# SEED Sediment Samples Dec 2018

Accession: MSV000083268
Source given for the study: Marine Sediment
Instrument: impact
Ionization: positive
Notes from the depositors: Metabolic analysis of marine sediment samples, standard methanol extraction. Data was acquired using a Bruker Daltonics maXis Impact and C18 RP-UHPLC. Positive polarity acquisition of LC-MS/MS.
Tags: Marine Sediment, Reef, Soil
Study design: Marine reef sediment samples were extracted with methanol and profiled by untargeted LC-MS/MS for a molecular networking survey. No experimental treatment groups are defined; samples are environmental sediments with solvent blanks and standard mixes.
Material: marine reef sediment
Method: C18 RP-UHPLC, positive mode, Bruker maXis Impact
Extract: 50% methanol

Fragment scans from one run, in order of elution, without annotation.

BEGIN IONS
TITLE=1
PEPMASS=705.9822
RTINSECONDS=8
582.0092 5
602.0277 9
644.0107 100
645.0147 17
646.0161 4
685.9781 5
705.9819 32
END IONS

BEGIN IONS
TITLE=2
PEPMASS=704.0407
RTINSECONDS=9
582.0225 6
602.0260 22
603.0350 5
644.0106 100
645.0120 13
685.9744 9
END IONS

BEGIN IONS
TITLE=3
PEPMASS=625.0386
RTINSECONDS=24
393.9710 3
455.9865 2
475.9949 2
477.9893 4
540.0057 11
558.0166 4
622.0288 100
623.0320 19
END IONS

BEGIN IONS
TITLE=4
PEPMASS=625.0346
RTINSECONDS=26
393.9717 2
455.9877 2
475.9937 3
477.9898 4
540.0059 12
558.0171 3
622.0288 100
623.0320 19
END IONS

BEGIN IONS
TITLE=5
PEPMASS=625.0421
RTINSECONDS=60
393.9704 2
455.9871 2
475.9934 2
477.9891 4
540.0062 11
558.0164 4
622.0289 100
623.0319 19
END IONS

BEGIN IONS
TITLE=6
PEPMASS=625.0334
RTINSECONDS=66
393.9700 2
455.9882 2
475.9944 3
477.9893 4
540.0063 11
558.0169 4
622.0289 100
623.0311 19
END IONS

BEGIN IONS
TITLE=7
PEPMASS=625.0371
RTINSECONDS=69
393.9706 2
475.9931 2
477.9901 4
540.0058 11
558.0171 4
622.0283 100
623.0315 19
END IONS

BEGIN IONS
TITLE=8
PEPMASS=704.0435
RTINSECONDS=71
602.0241 9
603.0245 5
644.0100 100
645.0159 20
END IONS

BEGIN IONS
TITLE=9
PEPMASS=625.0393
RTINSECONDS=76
393.9706 3
455.9875 2
475.9931 3
477.9885 5
540.0056 12
558.0158 4
622.0287 100
623.0314 20
END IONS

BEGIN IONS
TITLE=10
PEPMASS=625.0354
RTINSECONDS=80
393.9711 3
475.9951 2
477.9904 5
540.0061 11
558.0175 4
622.0290 100
623.0322 19
END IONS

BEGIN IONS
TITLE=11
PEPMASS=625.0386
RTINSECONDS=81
393.9711 2
455.9865 2
475.9933 3
477.9887 5
540.0059 12
558.0172 4
622.0286 100
623.0317 19
END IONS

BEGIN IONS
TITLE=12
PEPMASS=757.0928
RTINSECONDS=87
136.0732 15
140.0670 2
644.0108 100
645.0106 12
END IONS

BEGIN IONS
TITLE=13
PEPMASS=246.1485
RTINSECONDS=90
96.0814 10
114.0912 6
133.0650 16
136.0728 100
142.0691 26
151.0748 67
152.0372 22
154.0826 2
160.0803 29
170.0483 29
188.0595 19
199.1135 4
206.0701 7
END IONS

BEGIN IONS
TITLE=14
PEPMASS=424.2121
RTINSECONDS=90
84.9604 4
152.0375 4
170.0481 4
188.0582 4
198.0433 100
199.0462 7
216.0541 92
217.0575 8
234.0640 27
235.0679 3
283.1340 2
311.1275 20
312.1306 5
329.1372 5
END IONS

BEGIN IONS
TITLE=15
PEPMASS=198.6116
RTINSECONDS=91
84.9596 61
96.0800 13
97.9921 6
114.0921 6
142.0713 7
151.0739 27
152.0380 62
158.9689 11
168.0117 7
168.0314 5
170.0483 100
171.0536 6
186.0251 6
188.0598 45
END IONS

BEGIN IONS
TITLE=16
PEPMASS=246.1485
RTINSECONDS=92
96.0797 7
114.0908 5
133.0648 17
136.0728 100
137.0779 2
142.0698 23
151.0748 63
152.0378 24
152.0786 2
153.0709 2
154.0823 2
160.0801 28
170.0481 29
188.0585 19
199.1146 4
206.0693 7
END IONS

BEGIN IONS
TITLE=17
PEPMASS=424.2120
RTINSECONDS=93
84.9592 3
152.0369 4
170.0484 5
188.0586 3
198.0432 100
199.0469 7
206.0692 2
216.0538 100
217.0570 10
234.0643 28
235.0682 2
265.1223 5
283.1324 5
301.1422 4
311.1273 32
312.1296 5
329.1370 9
END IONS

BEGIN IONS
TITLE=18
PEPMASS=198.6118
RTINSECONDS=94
84.9587 42
96.0795 32
114.0916 10
120.9532 6
124.0112 6
133.0651 13
142.0170 8
142.0699 18
151.0749 33
152.0382 93
153.0417 14
160.0816 11
170.0481 100
171.0512 14
186.0231 7
188.0592 70
END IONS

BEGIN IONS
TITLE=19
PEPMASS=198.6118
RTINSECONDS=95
79.0547 5
84.9595 41
96.0784 10
102.9682 8
133.0646 9
142.0704 15
151.0751 24
152.0367 73
158.9687 5
160.0777 7
168.0306 6
170.0477 100
171.0520 6
186.0222 7
188.0583 39
189.0628 5
END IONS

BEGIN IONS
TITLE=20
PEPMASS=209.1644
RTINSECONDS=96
96.0815 53
113.1070 10
114.0888 6
124.0051 8
133.0651 40
142.0695 34
151.0743 100
152.0376 88
153.0406 7
160.0799 44
161.0806 7
170.0492 79
188.0591 64
206.0693 17
209.1657 14
END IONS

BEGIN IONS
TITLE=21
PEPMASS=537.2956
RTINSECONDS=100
249.1611 5
265.1223 12
283.1320 16
301.1451 10
311.0751 3
311.1276 100
312.1301 16
313.1334 3
329.1363 49
330.1402 8
491.2919 14
492.2923 4
END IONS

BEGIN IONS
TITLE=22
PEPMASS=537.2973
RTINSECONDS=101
249.1582 4
265.1229 16
283.1315 12
301.1439 12
311.1286 100
312.1286 17
313.1322 3
329.1377 39
330.1388 6
491.2887 21
492.2982 7
END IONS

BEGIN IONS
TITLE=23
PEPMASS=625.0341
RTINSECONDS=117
393.9701 3
455.9879 2
475.9940 3
477.9881 4
540.0058 11
558.0164 4
622.0288 100
623.0319 19
END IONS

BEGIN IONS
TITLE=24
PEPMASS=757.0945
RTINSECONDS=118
136.0744 22
140.0692 3
644.0117 100
645.0167 18
646.0214 5
END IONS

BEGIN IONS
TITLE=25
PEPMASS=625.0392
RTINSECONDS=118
393.9719 2
455.9878 2
475.9922 3
477.9890 4
540.0059 11
558.0173 4
622.0289 100
623.0322 19
END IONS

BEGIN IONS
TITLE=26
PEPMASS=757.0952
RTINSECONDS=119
136.0734 18
644.0118 100
645.0117 17
731.9392 4
END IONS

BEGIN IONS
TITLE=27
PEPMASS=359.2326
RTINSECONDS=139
100.1120 3
202.1036 4
209.1671 5
211.1092 3
228.1410 3
237.1425 15
246.1482 86
247.1516 5
248.1448 4
249.1566 100
250.1590 6
265.1215 21
266.1288 4
283.1332 15
284.1284 3
301.1418 14
311.1289 5
329.1366 2
END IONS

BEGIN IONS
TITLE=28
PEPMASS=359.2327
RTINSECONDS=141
237.1426 6
246.1476 19
249.1569 100
250.1559 6
265.1208 11
283.1313 7
301.1413 7
311.1293 4
END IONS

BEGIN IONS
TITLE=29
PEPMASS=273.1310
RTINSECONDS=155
100.1107 5
114.0904 17
133.0649 6
273.1299 100
END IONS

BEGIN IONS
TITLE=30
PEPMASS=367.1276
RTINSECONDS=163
83.0501 5
100.9933 5
145.0154 23
163.0276 35
189.0439 58
206.9296 6
207.0509 19
215.0598 6
233.0688 79
234.0726 6
235.0780 4
251.0783 36
277.0958 70
278.0976 12
295.1053 8
321.1216 100
322.1254 18
END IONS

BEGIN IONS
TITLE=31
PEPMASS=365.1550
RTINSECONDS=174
100.9897 7
145.0159 9
163.0276 10
183.0801 5
189.0434 22
207.0526 22
225.0648 4
233.0698 22
234.0717 6
251.0784 15
259.0813 4
259.1096 5
277.0973 18
305.1543 34
306.1557 4
321.1200 10
363.1618 100
365.1543 96
END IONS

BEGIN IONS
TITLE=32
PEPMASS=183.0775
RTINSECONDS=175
82.9806 8
98.9758 9
100.9906 76
112.9913 6
113.0343 7
117.0393 11
119.0004 11
124.9914 6
125.1151 5
126.0431 15
138.1254 7
139.0509 22
143.0012 18
145.0168 100
161.0124 6
161.0635 10
163.0275 40
181.0380 6
END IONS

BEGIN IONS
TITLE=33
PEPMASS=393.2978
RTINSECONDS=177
140.0048 60
391.1907 100
END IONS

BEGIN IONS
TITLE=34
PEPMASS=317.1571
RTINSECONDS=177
212.1616 2
317.1567 100
END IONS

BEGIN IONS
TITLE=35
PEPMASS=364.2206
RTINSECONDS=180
346.2121 100
347.2124 12
364.2191 67
END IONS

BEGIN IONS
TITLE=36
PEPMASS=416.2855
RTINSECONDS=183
89.0594 54
131.0266 4
131.0681 6
133.0850 100
134.0883 8
175.0563 7
175.1020 4
176.0609 4
177.1127 40
193.0639 12
195.0610 14
221.1391 7
265.1021 4
265.1643 5
327.2016 5
371.2282 40
372.2293 15
395.1833 7
END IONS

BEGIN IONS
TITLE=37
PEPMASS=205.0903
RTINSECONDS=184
100.9909 73
113.0365 9
117.0383 16
119.0001 17
124.9900 8
126.0427 31
139.0506 31
143.0011 14
145.0166 100
148.0563 10
161.0113 7
161.0636 45
163.0277 71
181.0370 13
183.0759 8
187.0257 8
189.0430 73
190.0452 8
END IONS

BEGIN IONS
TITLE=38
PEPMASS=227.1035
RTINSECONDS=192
100.9906 42
113.0361 8
117.0381 9
119.0017 11
126.0443 17
139.0513 28
143.0023 8
145.0169 100
148.0556 9
161.0644 47
163.0266 55
181.0380 17
183.0769 19
189.0423 77
190.0456 7
205.0893 19
207.0535 44
227.1039 8
END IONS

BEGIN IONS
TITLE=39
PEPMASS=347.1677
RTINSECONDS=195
172.0474 6
345.1479 5
347.1669 100
END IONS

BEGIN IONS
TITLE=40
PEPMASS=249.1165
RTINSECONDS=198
100.9907 32
119.0005 9
126.0431 9
139.0517 34
145.0171 83
152.0589 10
161.0649 58
163.0278 53
174.0726 13
181.0363 10
183.0776 33
189.0430 98
205.0908 35
207.0531 55
227.1031 51
233.0695 100
234.0732 9
249.1168 40
END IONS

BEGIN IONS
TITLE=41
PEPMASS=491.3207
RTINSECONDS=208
133.0874 45
246.1482 100
254.1522 46
477.3064 42
END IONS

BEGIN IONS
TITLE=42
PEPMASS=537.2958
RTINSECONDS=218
407.2302 6
425.2458 7
473.2812 2
476.3267 3
491.2917 100
492.2938 33
493.2958 4
537.2915 11
END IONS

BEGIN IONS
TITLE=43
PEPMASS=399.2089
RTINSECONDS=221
115.9580 28
145.0845 17
233.0701 30
286.1032 23
374.1869 34
393.2097 25
394.2214 20
396.7070 40
397.2013 17
399.2101 100
END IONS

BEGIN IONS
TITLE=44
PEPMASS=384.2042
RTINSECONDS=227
89.0595 6
133.0846 14
177.1104 7
189.0409 8
196.0850 4
207.0564 4
233.0693 6
251.0787 4
277.0982 4
321.1222 5
359.1821 5
359.6839 8
381.1948 6
381.6967 13
384.2034 100
END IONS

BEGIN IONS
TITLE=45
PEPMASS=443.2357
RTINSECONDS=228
89.0587 12
112.0468 6
133.0851 8
231.1231 6
287.1421 6
305.1550 10
349.1836 6
385.2248 7
393.2072 7
406.2201 5
418.2117 13
418.7130 11
419.2219 6
437.2334 16
440.2271 21
440.7283 16
441.2329 5
443.2345 100
END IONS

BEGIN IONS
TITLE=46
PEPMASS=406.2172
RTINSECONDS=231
89.0595 21
111.0412 4
114.0920 3
133.0847 10
177.1108 8
189.0413 4
205.0906 2
207.0540 2
221.1386 4
227.1024 3
233.0699 2
251.0796 3
252.0858 2
277.0919 3
278.0993 2
403.2057 8
403.7096 12
406.2178 100
END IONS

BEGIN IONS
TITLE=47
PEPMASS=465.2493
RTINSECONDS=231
177.1115 2
349.1817 3
393.2098 4
394.2119 2
449.2360 2
462.2386 9
462.7384 3
463.2444 2
463.3249 100
465.2467 26
END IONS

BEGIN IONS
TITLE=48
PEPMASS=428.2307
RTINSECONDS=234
89.0588 8
114.0928 2
133.0845 7
144.0771 7
166.0877 2
177.1122 6
189.0437 4
196.0831 2
207.0586 2
233.0692 6
251.0801 2
265.1647 2
359.2328 8
378.2036 2
425.2242 12
425.7218 8
428.2304 100
END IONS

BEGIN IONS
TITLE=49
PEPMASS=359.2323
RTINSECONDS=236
96.0814 15
114.0902 11
157.0177 5
228.1382 12
237.1443 29
246.1503 8
285.1848 8
293.6845 42
294.1904 16
332.2151 6
341.2166 6
341.7283 7
342.2262 9
350.2277 20
350.7282 19
352.2389 5
357.1900 9
359.2323 100
END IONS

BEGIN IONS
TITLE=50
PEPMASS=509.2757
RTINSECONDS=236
89.0585 4
133.0851 4
173.0797 2
177.1102 2
305.1544 3
349.1836 5
361.1813 3
393.2079 6
405.2107 2
437.2349 7
449.2237 2
481.2616 4
484.7540 2
493.2569 4
506.2635 17
506.7680 13
507.2688 6
509.2732 100
END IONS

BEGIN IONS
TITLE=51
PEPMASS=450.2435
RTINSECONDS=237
89.0585 10
114.0897 2
133.0852 8
144.0780 4
166.0912 2
177.1098 7
178.1131 2
207.0518 2
221.1348 2
233.0690 3
251.0827 2
277.0965 3
425.2284 1
447.2357 10
447.7365 7
448.2385 3
448.7415 2
450.2436 100
END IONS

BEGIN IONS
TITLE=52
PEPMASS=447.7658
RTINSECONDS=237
89.0602 78
124.0801 30
133.0856 100
144.0749 57
177.1127 76
233.0710 49
END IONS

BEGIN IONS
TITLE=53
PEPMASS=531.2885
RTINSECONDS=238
89.0605 6
133.0858 4
177.1139 2
187.0968 3
231.1219 2
261.1338 1
275.1479 1
317.1562 1
393.2083 3
437.2357 2
449.2364 2
481.2644 4
493.2639 2
525.2783 2
528.2794 10
528.7814 7
529.2823 3
531.2877 100
END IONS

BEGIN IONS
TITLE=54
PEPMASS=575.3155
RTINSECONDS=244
89.0585 5
133.0854 5
177.1148 2
187.0955 3
213.1139 1
361.1845 2
437.2371 2
481.2703 2
482.2728 2
493.2624 3
525.2874 2
537.2894 2
572.0233 3
572.3043 10
572.8069 5
573.3007 2
575.3143 100
END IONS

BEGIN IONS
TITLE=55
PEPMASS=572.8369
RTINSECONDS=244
89.0600 100
133.0850 80
187.0926 36
210.1451 37
231.1181 47
481.2631 33
525.2810 34
END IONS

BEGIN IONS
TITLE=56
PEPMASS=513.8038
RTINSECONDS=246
133.0860 100
166.0892 41
177.1122 77
213.1100 55
END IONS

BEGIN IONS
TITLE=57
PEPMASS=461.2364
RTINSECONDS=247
415.2338 2
461.2364 100
END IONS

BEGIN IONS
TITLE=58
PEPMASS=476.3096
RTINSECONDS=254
114.0910 10
210.1470 11
228.1631 5
473.2422 7
476.3069 100
END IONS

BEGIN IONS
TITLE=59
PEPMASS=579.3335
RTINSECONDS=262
110.0702 9
217.0787 5
405.1564 10
577.3195 15
579.3323 100
END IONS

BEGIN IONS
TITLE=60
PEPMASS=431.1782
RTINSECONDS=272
124.9370 15
185.1139 5
287.0627 14
288.0663 1
425.1614 1
429.1552 1
431.1779 100
END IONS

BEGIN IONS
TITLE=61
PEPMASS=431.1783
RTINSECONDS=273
124.9370 19
142.9464 1
185.1141 4
186.1167 1
207.0963 1
287.0632 15
288.0695 1
375.1168 1
425.1582 1
429.1584 1
431.1780 100
END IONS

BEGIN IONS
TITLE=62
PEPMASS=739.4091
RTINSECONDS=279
86.0963 1
110.0691 1
155.1087 1
215.1285 2
216.1289 1
260.1552 1
622.0239 1
737.4258 1
739.4088 100
END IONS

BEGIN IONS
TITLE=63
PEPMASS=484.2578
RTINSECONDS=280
139.1109 4
185.1166 3
211.1289 4
215.1278 7
229.1428 100
230.1480 13
259.1544 3
273.1706 10
317.1989 8
318.2014 3
425.1611 3
449.2771 3
484.2590 4
END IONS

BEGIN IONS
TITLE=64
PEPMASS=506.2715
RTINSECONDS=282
111.0450 6
125.0945 5
171.1007 8
197.1190 5
199.1339 6
215.1253 16
216.1323 4
259.1472 4
331.1757 4
503.2836 100
504.2861 46
506.2737 8
END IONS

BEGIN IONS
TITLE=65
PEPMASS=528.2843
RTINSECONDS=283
89.0588 4
121.0992 3
133.0856 2
177.1089 2
211.1332 3
215.1270 3
216.1293 2
229.1436 100
230.1459 21
231.1472 3
255.1573 3
273.1696 13
317.1956 7
361.2210 4
493.2958 5
528.2808 14
END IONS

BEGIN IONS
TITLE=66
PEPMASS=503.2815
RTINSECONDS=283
199.1326 9
215.1315 4
331.1713 4
501.2665 12
503.2816 100
END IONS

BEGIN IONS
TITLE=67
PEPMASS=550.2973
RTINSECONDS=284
97.1002 6
109.1020 4
115.9584 4
199.1333 8
215.1301 12
216.1348 7
233.0675 6
547.3074 100
548.3141 52
550.2946 53
END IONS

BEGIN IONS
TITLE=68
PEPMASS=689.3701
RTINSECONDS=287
689.3715 100
END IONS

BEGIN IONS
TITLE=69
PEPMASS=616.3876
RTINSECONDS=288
89.0584 5
133.0867 5
229.1433 100
230.1455 8
273.1699 14
289.9430 7
317.1944 11
331.9547 10
361.2185 9
393.9662 6
413.9746 7
415.9770 6
455.9836 9
475.9951 8
477.9882 13
540.0081 39
558.0181 11
581.3509 5
END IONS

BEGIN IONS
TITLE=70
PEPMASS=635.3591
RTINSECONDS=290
80.9462 5
199.1311 6
215.1270 14
633.3231 7
635.3588 100
END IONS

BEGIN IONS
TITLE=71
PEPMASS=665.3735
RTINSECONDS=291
201.1080 3
622.0274 10
662.4252 2
663.3588 5
665.3721 100
END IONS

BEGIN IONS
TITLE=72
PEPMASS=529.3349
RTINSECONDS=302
89.0599 3
229.1422 3
529.3343 100
END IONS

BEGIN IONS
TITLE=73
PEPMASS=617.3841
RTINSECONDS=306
269.9316 4
287.9452 4
289.9457 5
291.9390 5
331.9545 11
351.9620 9
373.9646 5
393.9699 19
395.9666 4
413.9753 9
415.9739 12
455.9886 17
457.9837 9
475.9926 21
477.9884 32
540.0064 100
558.0162 30
617.3882 89
END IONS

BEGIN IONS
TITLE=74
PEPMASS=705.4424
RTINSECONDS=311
133.0856 4
229.0796 3
644.0078 19
705.4399 100
END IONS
